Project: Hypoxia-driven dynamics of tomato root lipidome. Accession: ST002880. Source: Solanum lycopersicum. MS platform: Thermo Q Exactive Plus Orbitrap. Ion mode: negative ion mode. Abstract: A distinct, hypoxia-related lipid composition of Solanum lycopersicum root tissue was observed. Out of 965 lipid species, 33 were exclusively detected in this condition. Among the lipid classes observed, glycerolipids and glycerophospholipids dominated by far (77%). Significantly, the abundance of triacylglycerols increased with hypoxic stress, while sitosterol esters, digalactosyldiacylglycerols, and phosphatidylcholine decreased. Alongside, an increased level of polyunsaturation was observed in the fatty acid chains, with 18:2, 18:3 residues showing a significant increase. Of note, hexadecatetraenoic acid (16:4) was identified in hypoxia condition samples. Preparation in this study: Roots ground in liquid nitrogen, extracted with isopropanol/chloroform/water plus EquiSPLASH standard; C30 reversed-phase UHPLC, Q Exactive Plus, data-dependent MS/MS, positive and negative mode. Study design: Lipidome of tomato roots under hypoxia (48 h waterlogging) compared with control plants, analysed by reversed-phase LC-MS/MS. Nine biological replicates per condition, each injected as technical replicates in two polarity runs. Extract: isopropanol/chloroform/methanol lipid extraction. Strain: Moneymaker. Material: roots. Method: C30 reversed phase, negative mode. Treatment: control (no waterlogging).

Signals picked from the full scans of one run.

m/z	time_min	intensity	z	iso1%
812.5815	15.31	1.8e5	1	49
157.9001	15.31	1.3e5	-	-
173.9254	15.31	1.2e5	-	-
877.4537	15.31	8.9e4	-	-
519.4056	15.31	8.2e4	-	-
878.4558	15.31	8.1e4	-	-
159.9818	15.31	6.5e4	-	-
612.5212	15.31	5.8e4	-	-
451.4160	15.34	7.2e4	-	-
773.5346	15.36	1.3e5	1	50
778.5613	15.39	1.3e5	1	47
770.5350	15.39	1.1e5	1	49
127.0389	15.39	9.4e4	-	-
112.9975	15.39	7.2e4	-	-
567.3826	15.42	2.8e5	1	49
116.9238	15.44	9.2e4	-	-
736.4919	15.44	8.5e4	1	50
954.6599	15.47	4.4e5	1	47
761.5345	15.47	2.9e5	1	41
115.9599	15.47	1.2e5	-	-
119.9334	15.47	6.1e4	-	-
274.8960	15.50	1.0e5	-	-
582.5110	15.50	1.0e5	1	32
784.5504	15.50	6.6e4	1	56
112.9459	15.52	1.8e5	-	-
696.4882	15.52	6.3e4	1	55
754.5397	15.55	4.6e5	1	44
206.9723	15.55	8.5e4	-	-
411.3846	15.58	3.3e5	1	28
112.9802	15.58	1.9e5	-	-
523.3560	15.60	1.4e5	1	37
842.5923	15.63	1.6e5	-	-
601.3439	15.68	4.5e5	1	34
788.5462	15.68	8.9e4	1	40
717.3341	15.68	6.8e4	-	-
715.3371	15.71	1.2e5	-	-
963.6266	15.74	2.9e5	1	50
825.5743	15.76	3.3e5	1	43
112.9885	15.76	1.9e5	-	-
499.3732	15.76	1.0e5	1	32
115.8798	15.79	1.2e5	-	-
117.9178	15.82	5.9e5	-	-
113.0236	15.82	2.6e5	-	-
112.9810	15.82	2.1e5	-	-
115.9606	15.82	1.4e5	-	-
127.0389	15.82	8.4e4	-	-
144.9284	15.82	7.7e4	-	-
115.9148	15.84	1.2e5	-	-
180.9727	15.87	1.1e5	-	-
607.4585	15.87	7.3e4	-	-
158.8922	15.87	6.3e4	-	-
112.9803	15.90	1.8e5	-	-
113.9876	15.92	6.3e5	-	-
112.9450	15.92	1.9e5	-	-
433.3690	15.92	5.7e4	-	-
989.6428	15.95	1.6e5	1	72
116.8860	15.95	9.1e4	-	-
144.8656	15.98	9.1e4	-	-
157.0861	15.98	8.0e4	-	-
826.5982	15.98	7.2e4	-	-
100.9246	16.00	5.6e5	-	-
749.5346	16.00	2.3e5	1	39
116.9238	16.00	1.1e5	-	-
303.8987	16.03	3.8e5	-	-
130.9278	16.03	3.6e5	-	-
260.8992	16.03	1.4e5	-	-
418.8768	16.03	8.8e4	1	23
136.8905	16.06	2.4e5	-	-
115.9236	16.06	1.7e5	-	-
115.9603	16.06	1.6e5	-	-
119.9231	16.06	1.5e5	-	-
135.8937	16.06	1.1e5	-	-
116.9315	16.06	1.0e5	-	-
116.9680	16.06	9.7e4	-	-
197.8560	16.06	6.2e4	-	-
259.9008	16.08	5.6e5	-	-
199.8505	16.08	5.2e5	1	25
213.9103	16.08	3.6e5	-	-
334.8549	16.08	2.0e5	-	-
198.8638	16.08	1.6e5	-	-
333.8561	16.08	1.5e5	-	-
118.9315	16.08	1.5e5	-	-
115.9228	16.08	1.4e5	-	-
158.9814	16.08	1.4e5	-	-
202.8569	16.08	1.0e5	-	-
214.9089	16.08	9.6e4	-	-
116.8869	16.08	9.4e4	-	-
144.9283	16.08	9.1e4	-	-
878.6290	16.08	7.4e4	1	68
201.8585	16.11	3.6e5	-	-
256.9065	16.11	2.6e5	-	-
417.8762	16.11	2.0e5	-	-
242.9058	16.11	9.1e4	-	-
244.8487	16.11	8.7e4	-	-
336.8559	16.13	2.2e5	-	-
115.8785	16.13	1.8e5	-	-
112.9880	16.13	1.6e5	-	-
115.9153	16.13	1.6e5	-	-
330.8572	16.13	1.6e5	-	-
158.9680	16.13	1.5e5	-	-
